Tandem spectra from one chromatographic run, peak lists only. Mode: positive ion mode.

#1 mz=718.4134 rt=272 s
718.414 ... 100
275.168 ... 16
383.231 ... 14
580.319 ... 14
630.399 ... 13
137.135 ... 12
261.178 ... 12
441.457 ... 11
354.179 ... 10
431.247 ... 10
452.226 ... 10
544.316 ... 10
217.102 ... 9
414.279 ... 9
594.950 ... 9
644.311 ... 9
263.131 ... 9
429.113 ... 9

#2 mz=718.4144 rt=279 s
718.415 ... 100
629.364 ... 5
414.269 ... 4
383.228 ... 3
596.304 ... 2
361.248 ... 2
544.316 ... 2
288.156 ... 2
220.168 ... 2
415.263 ... 1
631.377 ... 1
401.235 ... 1
384.232 ... 1
471.251 ... 1
460.250 ... 1
580.304 ... 1
562.322 ... 1
276.173 ... 1

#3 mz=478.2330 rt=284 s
478.234 ... 100
450.228 ... 1
249.832 ... 1
267.146 ... 1
416.187 ... 1
389.199 ... 1
323.119 ... 1
343.180 ... 1
380.407 ... 1
397.956 ... 1
476.237 ... 1
203.857 ... 1
250.180 ... 1
417.192 ... 1
475.239 ... 1

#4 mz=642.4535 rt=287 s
642.455 ... 100
133.103 ... 13
456.697 ... 13
123.073 ... 12
368.206 ... 12
476.233 ... 12
225.056 ... 11
377.273 ... 11
584.049 ... 11
178.070 ... 11
196.126 ... 11
344.175 ... 11
378.891 ... 11
422.231 ... 11
215.152 ... 10
290.173 ... 10
424.692 ... 10
449.251 ... 10

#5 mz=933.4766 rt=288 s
478.234 ... 100
480.232 ... 33
479.236 ... 28
481.233 ... 7

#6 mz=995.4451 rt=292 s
540.204 ... 100
478.228 ... 59
432.198 ... 50
542.201 ... 46
438.175 ... 40
494.195 ... 38
541.203 ... 35
440.175 ... 27
495.201 ... 21
456.176 ... 18
479.241 ... 17
538.177 ... 16
539.292 ... 15
496.193 ... 13
536.183 ... 12
546.210 ... 11
543.205 ... 11
439.172 ... 9

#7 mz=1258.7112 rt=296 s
803.466 ... 100
804.469 ... 50
805.472 ... 13
478.230 ... 10
273.072 ... 8
801.990 ... 7
788.213 ... 7
801.719 ... 7
1167.637 ... 7
646.343 ... 6
1126.710 ... 6
840.795 ... 6
404.109 ... 6
737.150 ... 6
440.274 ... 6
479.235 ... 6
802.254 ... 6
480.244 ... 5

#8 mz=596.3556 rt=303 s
596.357 ... 100
594.373 ... 40
593.345 ... 18
396.147 ... 15
148.089 ... 13
526.330 ... 13
450.150 ... 12
558.770 ... 12
541.972 ... 11
412.869 ... 11
594.278 ... 11
421.107 ... 11
329.713 ... 10
472.378 ... 10
517.659 ... 10
411.229 ... 10
485.509 ... 10
536.347 ... 10

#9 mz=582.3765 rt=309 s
582.376 ... 100
510.319 ... 18
580.352 ... 7
266.137 ... 7
511.318 ... 6
512.332 ... 4
338.192 ... 3
351.203 ... 3
339.195 ... 2
153.066 ... 2
452.259 ... 2
107.082 ... 2
246.981 ... 2
197.189 ... 2
428.708 ... 2
196.133 ... 2
206.937 ... 2
251.123 ... 2

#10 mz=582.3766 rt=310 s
582.376 ... 100
510.317 ... 15
511.319 ... 10
266.136 ... 5
338.192 ... 2
580.362 ... 2
196.129 ... 1
579.378 ... 1
339.195 ... 1
432.061 ... 1
267.145 ... 1
109.994 ... 1
197.142 ... 1
252.101 ... 1
275.938 ... 1
506.853 ... 1
224.119 ... 1
238.113 ... 1

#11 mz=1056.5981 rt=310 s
1056.602 ... 100
566.370 ... 7
793.115 ... 7
244.146 ... 7
234.144 ... 6
454.289 ... 6
807.126 ... 6
502.289 ... 5
213.100 ... 5
292.987 ... 5
996.338 ... 5
478.227 ... 5
1013.403 ... 5
388.221 ... 5
617.291 ... 5
362.102 ... 5
447.894 ... 5
622.339 ... 5

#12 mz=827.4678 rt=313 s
827.466 ... 100
582.371 ... 8
536.169 ... 8
289.204 ... 7
399.171 ... 7
612.051 ... 7
178.072 ... 7
237.110 ... 7
310.123 ... 7
532.277 ... 7
787.308 ... 7
328.215 ... 7
667.331 ... 7
458.941 ... 7
584.256 ... 7
706.784 ... 7
807.324 ... 7
249.106 ... 7

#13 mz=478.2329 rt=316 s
478.234 ... 100
476.283 ... 2
475.227 ... 1
476.233 ... 1
414.270 ... 1
164.059 ... 1
448.209 ... 1
165.057 ... 1
285.138 ... 1
417.302 ... 1
438.172 ... 1
417.190 ... 1
229.967 ... 1
146.108 ... 1
449.268 ... 1
200.101 ... 1
411.230 ... 1
455.550 ... 1

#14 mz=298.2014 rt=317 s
264.151 ... 100
291.137 ... 66
199.027 ... 51
186.047 ... 50
192.092 ... 50
267.182 ... 50
284.171 ... 48
243.093 ... 47
183.141 ... 46
201.121 ... 46
255.138 ... 46
289.114 ... 46
115.057 ... 45
186.920 ... 44
296.116 ... 44
253.228 ... 44
264.097 ... 44
109.097 ... 43

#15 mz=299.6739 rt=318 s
299.675 ... 100
264.145 ... 12
290.687 ... 8
297.804 ... 6
152.056 ... 6
258.285 ... 6
180.035 ... 6
195.105 ... 5
252.238 ... 5
257.161 ... 5
211.065 ... 5
238.117 ... 5
291.165 ... 5
222.074 ... 5
267.117 ... 5
168.026 ... 5
295.675 ... 5
221.858 ... 5

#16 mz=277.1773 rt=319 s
277.177 ... 100
101.111 ... 3
165.122 ... 3
221.070 ... 3
193.042 ... 3
137.033 ... 3
75.083 ... 3
261.709 ... 2
177.059 ... 2
185.128 ... 2
120.873 ... 2
123.040 ... 2
163.112 ... 2
195.096 ... 2
216.999 ... 2
137.070 ... 2
234.951 ... 2
175.158 ... 2

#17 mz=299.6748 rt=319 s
299.674 ... 100
264.149 ... 25
239.128 ... 19
291.681 ... 17
231.134 ... 16
180.984 ... 10
188.094 ... 10
129.025 ... 9
184.098 ... 9
116.060 ... 9
248.137 ... 9
263.086 ... 9
254.147 ... 9
220.937 ... 8
156.140 ... 8
180.035 ... 8
180.118 ... 8
238.950 ... 8

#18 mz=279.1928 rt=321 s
279.193 ... 100
277.177 ... 32
240.089 ... 1
259.114 ... 1
193.064 ... 1
65.064 ... 1
239.205 ... 1
95.052 ... 1
121.061 ... 1
169.095 ... 1
193.028 ... 1
195.131 ... 1
125.101 ... 1
166.029 ... 1
119.083 ... 1
142.142 ... 1
177.129 ... 1
249.131 ... 1

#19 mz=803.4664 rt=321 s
803.462 ... 100
301.176 ... 11
688.450 ... 7
745.361 ... 6
758.488 ... 5
760.474 ... 5
453.996 ... 5
293.045 ... 5
288.160 ... 5
746.293 ... 5
718.253 ... 4
169.092 ... 4
208.135 ... 4
162.094 ... 4
442.054 ... 4
444.224 ... 4
777.871 ... 4
408.216 ... 4

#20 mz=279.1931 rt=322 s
279.193 ... 100
277.178 ... 17
194.091 ... 2
246.093 ... 1
213.941 ... 1
163.153 ... 1
209.158 ... 1
246.159 ... 1
96.088 ... 1
139.079 ... 1
221.233 ... 1
254.115 ... 1
180.027 ... 1
233.228 ... 1
151.064 ... 1
218.936 ... 1
229.113 ... 1
258.928 ... 1

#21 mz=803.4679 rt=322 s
803.465 ... 100
443.220 ... 8
420.278 ... 7
681.342 ... 6
701.662 ... 6
579.380 ... 6
217.156 ... 6
134.097 ... 6
162.094 ... 6
465.677 ... 6
313.036 ... 5
442.226 ... 5
478.247 ... 5
493.249 ... 5
547.630 ... 5
301.177 ... 5
454.531 ... 5
600.228 ... 5

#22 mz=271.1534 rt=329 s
238.090 ... 100
220.078 ... 37
152.053 ... 28
111.026 ... 28
155.109 ... 19
205.189 ... 18
185.006 ... 12
153.053 ... 11
153.029 ... 10
190.066 ... 10
121.059 ... 10
260.150 ... 10
167.042 ... 10
182.059 ... 9
123.113 ... 9
167.144 ... 9
206.777 ... 9
237.825 ... 9

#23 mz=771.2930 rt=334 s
771.292 ... 100
711.295 ... 34
315.139 ... 21
317.207 ... 15
709.301 ... 15
361.237 ... 15
345.206 ... 15
566.896 ... 14
262.099 ... 14
509.264 ... 14
437.282 ... 13
430.918 ... 13
729.322 ... 13
316.147 ... 13
710.299 ... 13
362.231 ... 12
224.176 ... 12
398.790 ... 12

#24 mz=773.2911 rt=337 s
773.289 ... 100
771.287 ... 75
709.282 ... 23
315.142 ... 22
711.288 ... 17
155.069 ... 12
509.267 ... 10
729.302 ... 10
710.294 ... 9
712.296 ... 7
727.314 ... 6
183.064 ... 5
226.952 ... 5
437.157 ... 5
510.267 ... 5
606.299 ... 5
571.266 ... 4
728.299 ... 4

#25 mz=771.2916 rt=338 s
771.291 ... 100
711.290 ... 31
709.289 ... 22
769.422 ... 21
509.270 ... 19
712.291 ... 16
710.299 ... 15
155.067 ... 15
261.111 ... 14
527.289 ... 13
315.139 ... 12
430.920 ... 12
183.060 ... 11
571.276 ... 11
769.371 ... 11
629.849 ... 10
267.165 ... 10
435.150 ... 9

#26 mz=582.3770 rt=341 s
582.377 ... 100
580.361 ... 10
510.315 ... 9
196.130 ... 6
266.134 ... 5
511.320 ... 5
488.245 ... 4
564.321 ... 4
338.190 ... 4
212.079 ... 4
410.733 ... 3
338.157 ... 3
568.167 ... 3
90.976 ... 3
446.745 ... 3
579.271 ... 3
334.264 ... 3
470.071 ... 3

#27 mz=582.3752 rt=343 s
582.374 ... 100
510.324 ... 28
511.318 ... 24
322.165 ... 17
338.192 ... 14
266.134 ... 13
334.111 ... 10
294.215 ... 10
557.125 ... 10
199.018 ... 10
321.193 ... 9
178.048 ... 9
194.069 ... 9
206.096 ... 9
557.788 ... 9
166.090 ... 9
242.088 ... 9
380.124 ... 9

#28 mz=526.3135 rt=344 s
526.311 ... 100
510.361 ... 23
524.284 ... 14
172.096 ... 14
508.342 ... 14
524.794 ... 13
524.317 ... 10
169.059 ... 10
493.356 ... 9
352.168 ... 9
252.159 ... 8
244.153 ... 8
492.348 ... 8
374.026 ... 8
239.186 ... 7
311.225 ... 7
329.081 ... 7
452.725 ... 7

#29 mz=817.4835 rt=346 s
817.483 ... 100
746.446 ... 5
700.437 ... 2
747.452 ... 2
680.376 ... 2
457.245 ... 2
701.437 ... 1
444.036 ... 1
679.390 ... 1
539.288 ... 1
458.259 ... 1
696.372 ... 1
570.326 ... 1
695.372 ... 1
702.500 ... 1
326.134 ... 1
728.435 ... 1
417.268 ... 1

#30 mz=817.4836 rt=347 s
817.482 ... 100
746.440 ... 3
695.374 ... 1
815.493 ... 1
679.376 ... 1
747.450 ... 1
414.274 ... 1
544.310 ... 1
457.244 ... 1
701.437 ... 1
624.333 ... 1
427.209 ... 1
383.232 ... 1
457.518 ... 1
301.184 ... 1
700.377 ... 1
771.488 ... 1
696.386 ... 1

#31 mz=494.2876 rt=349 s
494.286 ... 100
208.096 ... 13
419.179 ... 11
194.062 ... 10
236.090 ... 10
492.314 ... 10
492.367 ... 9
283.125 ... 9
445.332 ... 9
465.406 ... 9
175.058 ... 8
277.144 ... 8
190.166 ... 8
238.098 ... 8
462.230 ... 8
115.052 ... 7
91.054 ... 7
256.115 ... 7

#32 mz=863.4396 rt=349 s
863.440 ... 100
725.333 ... 21
362.231 ... 12
417.748 ... 11
155.089 ... 11
723.367 ... 10
362.856 ... 10
851.434 ... 10
431.449 ... 10
183.119 ... 10
361.247 ... 10
652.332 ... 10
161.097 ... 9
234.092 ... 9
359.102 ... 9
405.242 ... 9
410.197 ... 9
520.239 ... 9

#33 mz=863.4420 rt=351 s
863.440 ... 100
651.793 ... 8
377.888 ... 7
555.323 ... 7
532.783 ... 7
256.124 ... 7
153.054 ... 7
250.102 ... 6
339.271 ... 6
358.148 ... 6
220.077 ... 6
239.048 ... 6
187.113 ... 6
196.059 ... 6
240.126 ... 6
290.116 ... 6
684.087 ... 6
725.335 ... 6

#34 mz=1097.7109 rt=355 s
586.344 ... 100
587.346 ... 29
588.352 ... 13
534.352 ... 12
550.345 ... 7
536.372 ... 5
537.362 ... 2
589.340 ... 2
582.371 ... 2
602.322 ... 2

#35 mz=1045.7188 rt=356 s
534.354 ... 100
535.355 ... 30
536.370 ... 13
586.351 ... 5
1042.561 ... 5
537.369 ... 5
462.294 ... 3
1043.563 ... 3
538.386 ... 2
463.304 ... 2
1041.526 ... 2
494.279 ... 2
529.512 ... 2
538.305 ... 2
564.345 ... 2
508.299 ... 2
386.181 ... 2
429.681 ... 2

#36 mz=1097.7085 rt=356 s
586.343 ... 100
587.347 ... 20
534.351 ... 17
588.330 ... 9
535.359 ... 8
536.363 ... 6
551.349 ... 5
462.297 ... 5
589.344 ... 5
550.339 ... 4
353.280 ... 4
537.374 ... 4
496.339 ... 4
532.774 ... 4
1026.596 ... 4
431.126 ... 3
506.182 ... 3
247.115 ... 3

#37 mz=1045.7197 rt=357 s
534.355 ... 100
535.359 ... 66
536.370 ... 35
586.348 ... 19
255.116 ... 13
320.125 ... 11
226.949 ... 11
462.298 ... 11
537.375 ... 11
158.962 ... 10
463.305 ... 10
1042.564 ... 10
74.992 ... 10
358.141 ... 10
492.821 ... 10
883.389 ... 10
600.404 ... 10
409.673 ... 10

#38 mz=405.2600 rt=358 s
405.261 ... 100
403.326 ... 26
172.095 ... 5
149.082 ... 5
277.113 ... 5
347.202 ... 5
355.198 ... 5
148.145 ... 5
339.242 ... 5
94.081 ... 5
387.268 ... 5
156.139 ... 5
137.077 ... 5
155.057 ... 4
362.659 ... 4
267.191 ... 4
191.940 ... 4
278.124 ... 4

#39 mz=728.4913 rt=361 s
320.092 ... 100
726.428 ... 100
718.029 ... 95
625.830 ... 93
375.258 ... 86
704.791 ... 84
626.213 ... 82
471.328 ... 79
703.381 ... 79
245.101 ... 77
434.239 ... 77
532.286 ... 77
722.414 ... 77
122.068 ... 75
295.075 ... 75
151.108 ... 74
360.238 ... 74
400.211 ... 74

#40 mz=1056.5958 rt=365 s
1054.587 ... 100
1056.591 ... 67
246.190 ... 12
371.236 ... 12
565.191 ... 11
479.267 ... 11
347.190 ... 11
514.191 ... 11
490.226 ... 11
491.169 ... 11
182.118 ... 10
260.162 ... 10
362.022 ... 10
478.253 ... 10
492.219 ... 10
194.058 ... 10
526.343 ... 9
939.535 ... 9

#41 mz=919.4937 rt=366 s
789.993 ... 100
919.494 ... 86
502.235 ... 31
677.970 ... 26
460.169 ... 24
288.920 ... 23
413.945 ... 23
165.197 ... 23
215.031 ... 23
241.151 ... 23
350.882 ... 23
493.213 ... 21
731.422 ... 21
904.751 ... 21
193.986 ... 21
487.155 ... 21
867.924 ... 21
886.082 ... 21

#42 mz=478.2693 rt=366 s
478.267 ... 100
476.317 ... 22
476.207 ... 5
460.263 ... 4
269.039 ... 4
205.154 ... 4
403.369 ... 4
135.122 ... 3
443.301 ... 3
244.083 ... 3
401.211 ... 3
476.254 ... 3
224.072 ... 3
232.123 ... 3
293.256 ... 3
194.099 ... 3
277.149 ... 3
300.143 ... 3

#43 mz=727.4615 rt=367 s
727.460 ... 100
518.247 ... 9
618.250 ... 8
556.772 ... 8
425.138 ... 8
215.136 ... 8
270.123 ... 8
91.046 ... 7
395.157 ... 7
699.406 ... 7
723.483 ... 7
594.973 ... 7
677.310 ... 7
695.391 ... 7
724.372 ... 7
199.097 ... 7
401.161 ... 7
448.222 ... 7

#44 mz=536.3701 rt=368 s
536.370 ... 100
534.352 ... 88
464.310 ... 14
462.296 ... 10
465.312 ... 9
373.886 ... 5
533.252 ... 5
451.180 ... 5
527.293 ... 5
312.163 ... 5
534.266 ... 5
533.348 ... 4
434.488 ... 4
461.293 ... 4
137.058 ... 4
402.214 ... 4
378.138 ... 4
482.798 ... 4

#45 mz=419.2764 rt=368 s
419.275 ... 100
354.187 ... 53
178.070 ... 20
355.184 ... 18
386.212 ... 11
417.258 ... 10
337.182 ... 10
155.072 ... 8
192.086 ... 8
273.148 ... 8
151.058 ... 8
417.719 ... 8
142.062 ... 8
239.137 ... 8
396.709 ... 7
110.074 ... 7
285.160 ... 7
193.094 ... 7

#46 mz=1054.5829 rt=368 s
1054.584 ... 100
322.146 ... 15
595.444 ... 15
590.230 ... 14
333.136 ... 13
442.292 ... 13
658.378 ... 13
520.338 ... 12
266.138 ... 12
590.283 ... 12
641.186 ... 12
857.489 ... 11
869.513 ... 11
472.295 ... 11
325.186 ... 11
550.341 ... 11
419.262 ... 11
476.310 ... 11

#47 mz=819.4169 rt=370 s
819.413 ... 100
817.484 ... 35
815.523 ... 11
697.309 ... 9
355.096 ... 7
301.136 ... 7
436.207 ... 7
741.912 ... 7
299.095 ... 7
479.955 ... 6
479.995 ... 6
767.324 ... 6
816.504 ... 6
312.300 ... 6
400.205 ... 6
497.266 ... 6
686.420 ... 6
240.953 ... 6

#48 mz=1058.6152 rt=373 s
1058.614 ... 100
1056.597 ... 96
1054.579 ... 26
1055.595 ... 22
473.291 ... 8
147.997 ... 8
744.424 ... 7
535.376 ... 7
469.519 ... 7
508.202 ... 7
1041.552 ... 7
346.160 ... 6
428.271 ... 6
589.317 ... 6
177.080 ... 6
293.102 ... 6
707.042 ... 6
539.348 ... 6

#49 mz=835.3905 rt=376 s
835.387 ... 100
832.499 ... 35
831.502 ... 25
833.432 ... 18
375.245 ... 11
833.478 ... 9
158.965 ... 8
325.129 ... 8
833.062 ... 8
218.918 ... 7
781.382 ... 7
454.305 ... 7
770.368 ... 7
642.241 ... 7
660.807 ... 7
179.064 ... 7
496.671 ... 7
566.360 ... 7

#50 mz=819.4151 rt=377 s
819.414 ... 100
817.487 ... 4
744.381 ... 3
375.246 ... 3
815.481 ... 3
744.393 ... 2
418.219 ... 2
697.300 ... 2
226.949 ... 2
424.216 ... 2
793.047 ... 2
478.280 ... 2
594.280 ... 2
816.525 ... 2
550.338 ... 2
816.356 ... 2
374.191 ... 2
220.085 ... 2

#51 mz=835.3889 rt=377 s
835.387 ... 100
832.496 ... 32
831.505 ... 12
549.289 ... 12
833.505 ... 11
479.298 ... 10
556.199 ... 9
817.420 ... 9
652.291 ... 9
485.045 ... 9
744.446 ... 9
375.245 ... 8
381.308 ... 8
570.222 ... 8
415.246 ... 8
226.949 ... 8
258.183 ... 8
275.141 ... 8

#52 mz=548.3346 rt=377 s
332.183 ... 100
548.339 ... 77
260.125 ... 50
476.274 ... 28
545.791 ... 25
478.290 ... 21
261.132 ... 17
446.265 ... 15
480.304 ... 15
232.105 ... 14
463.309 ... 14
391.199 ... 14
466.097 ... 14
476.309 ... 14
175.113 ... 13
456.531 ... 13
518.323 ... 13
199.095 ... 13

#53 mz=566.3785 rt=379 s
566.381 ... 100
564.371 ... 35
494.325 ... 27
532.090 ... 25
462.291 ... 9
514.091 ... 9
98.097 ... 9
560.224 ... 9
178.117 ... 8
559.810 ... 8
495.337 ... 8
467.064 ... 8
558.248 ... 8
190.814 ... 7
288.930 ... 7
374.676 ... 7
422.173 ... 7
452.788 ... 7

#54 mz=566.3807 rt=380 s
566.379 ... 100
564.361 ... 22
494.325 ... 21
404.184 ... 14
296.146 ... 11
532.105 ... 11
514.089 ... 10
479.287 ... 10
196.127 ... 8
145.106 ... 8
534.262 ... 8
474.226 ... 8
534.397 ... 8
220.094 ... 7
533.126 ... 7
288.119 ... 7
149.125 ... 7
564.133 ... 7

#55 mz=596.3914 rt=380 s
596.393 ... 100
524.327 ... 20
352.212 ... 18
525.327 ... 14
210.141 ... 12
280.105 ... 9
496.689 ... 9
70.059 ... 8
326.030 ... 8
469.691 ... 8
356.266 ... 8
119.085 ... 8
388.241 ... 8
406.384 ... 8
464.247 ... 8
435.243 ... 8
121.061 ... 8
258.122 ... 8

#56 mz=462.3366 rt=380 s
219.093 ... 100
242.973 ... 77
244.969 ... 53
179.002 ... 44
134.096 ... 40
188.050 ... 34
208.989 ... 26
221.091 ... 25
337.159 ... 24
188.070 ... 20
145.025 ... 20
229.851 ... 19
143.024 ... 19
206.997 ... 19
119.072 ... 19
149.979 ... 18
171.067 ... 18
181.001 ... 18

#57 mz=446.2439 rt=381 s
446.241 ... 100
187.118 ... 7
178.067 ... 7
399.338 ... 7
167.041 ... 6
275.141 ... 6
422.071 ... 6
178.899 ... 6
288.085 ... 6
421.225 ... 6
383.175 ... 6
348.118 ... 6
185.095 ... 6
326.161 ... 6
329.395 ... 6
155.087 ... 6
163.043 ... 6
217.040 ... 6

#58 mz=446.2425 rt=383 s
446.244 ... 100
307.120 ... 11
182.063 ... 11
410.209 ... 8
226.099 ... 8
251.041 ... 7
421.262 ... 7
193.103 ... 7
354.198 ... 7
252.070 ... 7
133.101 ... 6
371.156 ... 6
142.080 ... 6
253.123 ... 6
166.071 ... 6
413.181 ... 6
426.272 ... 6
257.106 ... 6

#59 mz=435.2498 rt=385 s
435.251 ... 100
406.252 ... 25
277.147 ... 15
320.121 ... 12
433.253 ... 11
372.204 ... 10
387.003 ... 10
147.082 ... 8
293.100 ... 8
376.246 ... 8
427.239 ... 8
138.037 ... 8
388.241 ... 8
205.120 ... 8
420.703 ... 8
53.022 ... 7
156.085 ... 7
182.083 ... 7

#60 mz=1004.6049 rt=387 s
1004.602 ... 100
180.102 ... 56
571.346 ... 46
359.196 ... 26
410.262 ... 24
411.262 ... 22
572.354 ... 22
458.266 ... 21
297.182 ... 21
573.354 ... 19
444.288 ... 18
392.256 ... 18
269.189 ... 18
284.203 ... 18
170.113 ... 17
198.112 ... 17
472.275 ... 16
361.251 ... 16

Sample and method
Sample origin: Cyanobacteria
Instrument: maXis
Preparation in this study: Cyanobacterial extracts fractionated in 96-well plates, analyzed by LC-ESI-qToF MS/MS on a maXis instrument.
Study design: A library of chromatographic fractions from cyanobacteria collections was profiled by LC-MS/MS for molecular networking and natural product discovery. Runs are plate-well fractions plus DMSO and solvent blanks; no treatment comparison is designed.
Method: LC-ESI-qToF MS/MS, maXis
Study: Cyanobacteria
